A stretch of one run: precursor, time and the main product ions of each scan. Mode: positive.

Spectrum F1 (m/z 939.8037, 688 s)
939.813 [100.00]
922.779 [15.47]
921.737 [5.15]
854.725 [3.97]
666.612 [10.96]
665.675 [2.63]
665.633 [18.96]
665.568 [1.75]
664.631 [0.88]
663.629 [4.37]
626.522 [0.85]
584.544 [3.28]
553.525 [1.60]
552.508 [4.79]
525.461 [0.78]
524.472 [5.83]
523.480 [3.11]
59.064 [3.80]

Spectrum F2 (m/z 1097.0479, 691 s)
1097.048 [100.00]
896.873 [0.93]
870.856 [1.84]
868.843 [12.88]
842.825 [21.42]
840.812 [36.55]
832.801 [2.69]
816.816 [5.82]
814.795 [34.52]
812.782 [9.63]
786.744 [1.44]
784.748 [4.16]
756.721 [5.15]
728.694 [1.37]
612.608 [1.75]
586.590 [2.98]
584.569 [1.54]
578.582 [2.17]
558.558 [1.76]
550.556 [0.93]
264.267 [3.22]
262.250 [1.57]

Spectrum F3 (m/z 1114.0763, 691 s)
1097.049 [100.00]
870.850 [2.44]
868.840 [18.42]
842.823 [35.01]
840.808 [50.98]
816.813 [6.14]
814.795 [39.97]
812.783 [9.91]
784.745 [4.93]
756.721 [6.63]
586.590 [4.17]
558.555 [2.19]
264.269 [3.52]
116.145 [3.07]

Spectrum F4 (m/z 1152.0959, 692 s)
1152.097 [60.27]
1135.061 [100.00]
993.885 [10.96]
897.872 [18.85]
896.855 [13.95]
895.841 [21.99]
894.848 [19.33]
880.844 [73.38]
878.833 [59.80]
871.847 [13.98]
870.852 [10.63]
870.828 [10.26]
869.840 [39.64]
868.833 [38.75]
867.823 [18.45]
856.849 [14.29]
854.826 [91.26]
852.810 [43.71]
780.717 [39.08]
614.611 [9.90]
598.582 [8.09]
262.250 [7.98]

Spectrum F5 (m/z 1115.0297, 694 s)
1115.022 [100.00]
1098.052 [33.37]
869.844 [6.29]
857.755 [19.74]
843.827 [10.24]
842.824 [3.00]
841.772 [27.76]
840.812 [4.55]
829.718 [3.41]
815.776 [14.73]
814.792 [3.34]
757.719 [2.63]
603.533 [4.17]
601.513 [11.05]
591.569 [10.50]
589.553 [5.39]
577.515 [12.09]
575.500 [16.56]
565.558 [2.50]
563.538 [8.40]
549.485 [3.41]
537.523 [2.77]

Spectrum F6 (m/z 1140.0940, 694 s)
1123.063 [100.00]
896.874 [3.35]
894.861 [14.73]
868.842 [77.59]
866.825 [69.29]
842.826 [47.75]
840.811 [79.88]
838.796 [9.17]
810.769 [3.08]
782.732 [13.59]
756.715 [2.11]
754.705 [5.42]
614.622 [2.08]
612.601 [7.02]
586.589 [7.76]
584.575 [4.83]
264.267 [5.03]
262.252 [5.73]

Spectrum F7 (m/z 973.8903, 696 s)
956.896 [16.24]
702.681 [6.38]
701.679 [2.37]
700.665 [6.08]
699.660 [2.34]
676.660 [2.44]
674.649 [100.00]
673.645 [38.45]
604.534 [9.69]
603.530 [7.88]
88.114 [2.63]

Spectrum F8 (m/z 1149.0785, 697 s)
1149.063 [100.00]
894.862 [57.13]
892.841 [37.70]
870.868 [4.95]
868.842 [81.59]
866.828 [77.25]
864.812 [8.76]
808.752 [9.11]
782.732 [4.95]
780.720 [9.38]
614.623 [3.73]
612.606 [16.76]
610.587 [3.10]
586.586 [4.87]
584.578 [3.11]
264.269 [4.42]
262.252 [10.69]

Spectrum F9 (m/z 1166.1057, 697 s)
1149.083 [71.84]
894.859 [62.30]
892.841 [45.44]
870.853 [5.71]
868.842 [100.00]
866.826 [81.45]
864.809 [9.98]
808.748 [6.99]
782.735 [3.78]
780.715 [11.94]
614.627 [2.10]
612.604 [12.86]
586.593 [6.94]
584.575 [2.37]
264.269 [5.88]
262.254 [6.81]

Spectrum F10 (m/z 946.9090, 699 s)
946.901 [60.40]
929.885 [13.20]
701.674 [2.57]
675.662 [30.20]
673.646 [37.87]
649.647 [8.73]
647.630 [100.00]
645.615 [3.15]
603.533 [6.75]
577.516 [7.77]
575.500 [6.08]
88.114 [5.15]

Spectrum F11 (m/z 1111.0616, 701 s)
1111.052 [100.00]
1093.936 [2.12]
1092.964 [2.66]
882.861 [14.87]
882.815 [2.07]
868.839 [4.26]
856.845 [32.03]
854.825 [72.85]
854.774 [4.07]
830.855 [2.31]
830.829 [3.70]
830.802 [4.63]
828.810 [31.91]
826.792 [6.62]
770.749 [2.38]
756.729 [16.42]
673.633 [3.47]
600.609 [7.09]
598.585 [5.04]
572.569 [2.31]
264.268 [5.83]
262.256 [5.03]

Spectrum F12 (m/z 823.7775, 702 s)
806.734 [2.03]
606.549 [2.17]
578.519 [52.24]
577.514 [23.13]
576.506 [2.05]
552.503 [17.37]
551.502 [9.54]
550.489 [100.00]
549.485 [53.71]
524.474 [54.69]
523.471 [34.87]
522.452 [3.08]
521.450 [2.85]

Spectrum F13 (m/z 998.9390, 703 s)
981.913 [29.89]
727.693 [3.38]
725.668 [2.76]
715.653 [2.02]
713.640 [2.49]
701.675 [76.26]
699.662 [100.00]
673.639 [6.72]
671.623 [6.89]
629.544 [4.38]
603.535 [5.48]
601.517 [12.51]
599.494 [2.31]
116.144 [2.70]
88.113 [2.50]

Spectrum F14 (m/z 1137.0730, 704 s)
1137.069 [100.00]
1119.990 [4.82]
908.859 [3.77]
882.860 [41.77]
880.843 [73.93]
868.829 [3.49]
866.841 [3.39]
856.887 [3.75]
856.843 [43.07]
854.827 [91.02]
852.819 [11.27]
796.788 [4.52]
782.765 [3.90]
782.729 [21.78]
768.703 [4.44]
754.709 [3.96]
600.613 [9.66]
598.591 [11.87]
572.575 [3.37]
526.496 [2.94]
264.268 [6.82]
262.251 [8.17]

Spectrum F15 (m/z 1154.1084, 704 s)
1154.105 [100.00]
1137.080 [82.23]
898.881 [3.99]
897.868 [10.49]
896.869 [10.03]
882.854 [40.36]
880.843 [70.90]
873.866 [3.83]
871.854 [21.30]
870.852 [13.45]
869.840 [11.23]
868.858 [3.76]
856.841 [54.10]
854.828 [73.29]
852.813 [8.16]
782.733 [23.39]
768.710 [3.56]
614.621 [3.56]
600.602 [10.39]
598.585 [4.98]
264.268 [7.04]
262.251 [3.65]

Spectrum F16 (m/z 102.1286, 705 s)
102.129 [100.00]
74.099 [19.12]
72.084 [4.45]
60.084 [16.58]
60.048 [30.54]
58.069 [26.83]
57.074 [1.00]

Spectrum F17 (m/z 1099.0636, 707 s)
898.863 [4.26]
888.875 [2.42]
870.861 [26.40]
860.844 [2.38]
844.828 [12.64]
842.820 [100.00]
834.818 [4.40]
816.810 [36.78]
814.845 [2.32]
814.807 [9.35]
814.774 [8.57]
786.801 [2.28]
786.750 [10.09]
758.740 [7.47]
730.725 [2.19]
730.694 [3.57]
614.610 [5.53]
586.585 [5.90]
548.557 [3.80]
264.264 [4.17]

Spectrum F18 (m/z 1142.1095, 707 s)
1142.096 [13.93]
1125.080 [100.00]
896.875 [6.47]
870.860 [26.37]
868.842 [54.64]
844.842 [4.82]
842.829 [51.46]
840.807 [11.44]
784.744 [6.19]
756.716 [4.61]
614.607 [2.11]
612.599 [2.31]
586.586 [5.00]
264.267 [3.55]

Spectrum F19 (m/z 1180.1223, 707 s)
1180.114 [63.12]
1163.090 [69.52]
908.873 [8.36]
898.872 [6.77]
897.867 [36.67]
896.898 [4.31]
896.865 [21.14]
895.867 [14.06]
894.873 [4.92]
894.847 [4.79]
892.843 [6.14]
882.854 [65.98]
880.841 [100.00]
878.815 [21.62]
868.842 [6.05]
808.747 [27.88]
794.738 [5.21]
780.722 [5.45]
615.605 [4.08]
613.584 [6.11]
600.609 [8.74]
264.266 [8.44]

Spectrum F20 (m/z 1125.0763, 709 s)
1125.073 [100.00]
896.890 [4.36]
896.856 [2.17]
882.843 [1.59]
870.860 [24.74]
868.843 [68.41]
844.837 [9.68]
842.827 [41.58]
840.818 [13.66]
812.785 [1.75]
784.759 [7.90]
756.715 [7.92]
614.633 [2.01]
614.611 [2.00]
612.611 [5.41]
586.594 [6.07]
584.580 [1.93]
264.266 [5.29]
262.252 [2.77]

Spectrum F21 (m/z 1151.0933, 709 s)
1151.099 [74.46]
896.873 [20.45]
894.858 [47.85]
886.847 [2.35]
870.855 [25.66]
868.841 [100.00]
866.827 [17.86]
810.767 [4.04]
782.736 [9.53]
614.623 [5.24]
612.603 [9.16]
586.594 [3.55]
264.268 [4.49]
262.251 [4.79]

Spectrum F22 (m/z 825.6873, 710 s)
825.684 [100.00]
580.530 [4.99]
579.527 [6.24]
578.526 [1.70]
569.465 [1.12]
554.507 [1.42]
552.504 [44.70]
551.497 [25.02]
550.488 [3.78]
549.490 [1.73]
526.486 [0.93]
526.469 [1.74]
525.491 [1.35]
525.469 [3.60]
524.473 [6.19]
523.469 [2.12]
239.236 [1.20]

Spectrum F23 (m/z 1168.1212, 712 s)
1151.099 [97.71]
896.876 [31.76]
894.861 [56.45]
885.885 [2.09]
870.855 [43.36]
868.844 [100.00]
866.831 [17.41]
810.765 [5.22]
782.737 [16.33]
614.617 [7.54]
612.609 [8.02]
586.584 [2.78]
264.268 [4.49]
262.252 [3.38]

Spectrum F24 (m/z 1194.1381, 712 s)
1177.112 [50.39]
896.876 [37.52]
894.858 [100.00]
892.845 [13.12]
808.751 [6.18]
614.619 [3.83]
612.606 [6.59]
264.267 [2.34]
262.254 [2.73]

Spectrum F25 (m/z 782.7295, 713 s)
782.730 [100.00]
747.606 [0.63]
565.528 [2.04]
537.490 [7.05]
526.497 [8.93]
523.468 [7.29]
511.455 [1.55]
509.489 [1.29]
509.453 [8.23]
500.482 [7.41]
498.464 [1.02]
495.440 [3.95]
491.368 [0.76]
481.389 [0.50]
481.368 [0.50]
280.257 [0.77]
264.267 [12.67]
262.252 [11.22]
236.234 [2.20]
184.078 [1.09]

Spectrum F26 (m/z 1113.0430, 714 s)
1095.990 [6.42]
884.864 [30.62]
876.855 [4.30]
874.854 [9.08]
870.869 [6.60]
870.849 [4.70]
858.865 [33.60]
856.884 [9.79]
856.841 [100.00]
842.839 [4.69]
830.842 [26.26]
830.816 [6.25]
828.808 [8.24]
776.755 [6.30]
758.733 [14.05]
744.734 [3.53]
620.623 [4.42]
602.617 [5.55]
600.622 [5.54]
600.596 [18.65]
264.269 [5.78]
88.112 [6.26]

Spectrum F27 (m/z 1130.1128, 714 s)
1130.114 [22.56]
1113.081 [100.00]
884.893 [7.67]
884.851 [3.77]
873.859 [6.24]
872.879 [6.55]
872.849 [3.07]
870.901 [4.98]
858.850 [8.22]
856.842 [40.28]
847.857 [3.69]
847.825 [2.46]
842.777 [6.13]
830.825 [11.17]
828.805 [5.99]
758.734 [6.69]
744.721 [3.46]
604.528 [2.08]
601.509 [2.07]
600.612 [3.36]
576.507 [3.55]
264.267 [3.43]

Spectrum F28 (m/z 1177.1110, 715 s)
1177.094 [83.59]
896.870 [36.89]
894.857 [100.00]
892.838 [15.43]
808.747 [13.00]
614.618 [7.07]
612.605 [7.73]
264.267 [3.43]
262.251 [4.15]

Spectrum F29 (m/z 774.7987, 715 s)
774.800 [100.00]
757.784 [33.52]
757.560 [5.74]
551.518 [4.90]
477.538 [1.52]
475.528 [22.22]
475.508 [8.12]
379.427 [4.06]
281.252 [5.67]
281.241 [1.17]
279.310 [3.49]
263.238 [2.26]
263.228 [3.39]
239.273 [2.15]
189.165 [1.44]
169.193 [5.43]
125.126 [1.56]
113.131 [1.48]
111.119 [2.93]
71.089 [2.35]
69.077 [1.73]
67.058 [2.28]

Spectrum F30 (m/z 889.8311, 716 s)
872.771 [22.38]
616.536 [10.12]
616.495 [3.56]
615.536 [3.34]
604.535 [29.05]
603.525 [17.51]
602.517 [48.30]
601.520 [22.54]
592.536 [46.52]
591.533 [21.97]
590.516 [100.00]
589.517 [43.15]
588.511 [3.46]
578.528 [2.38]
577.520 [3.06]
576.504 [10.04]
575.502 [8.06]
59.063 [6.71]

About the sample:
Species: Homo sapiens
Dose: 1 uM
Material: white adipose tissue
Method: positive ion mode
Time: 7 days
Dataset: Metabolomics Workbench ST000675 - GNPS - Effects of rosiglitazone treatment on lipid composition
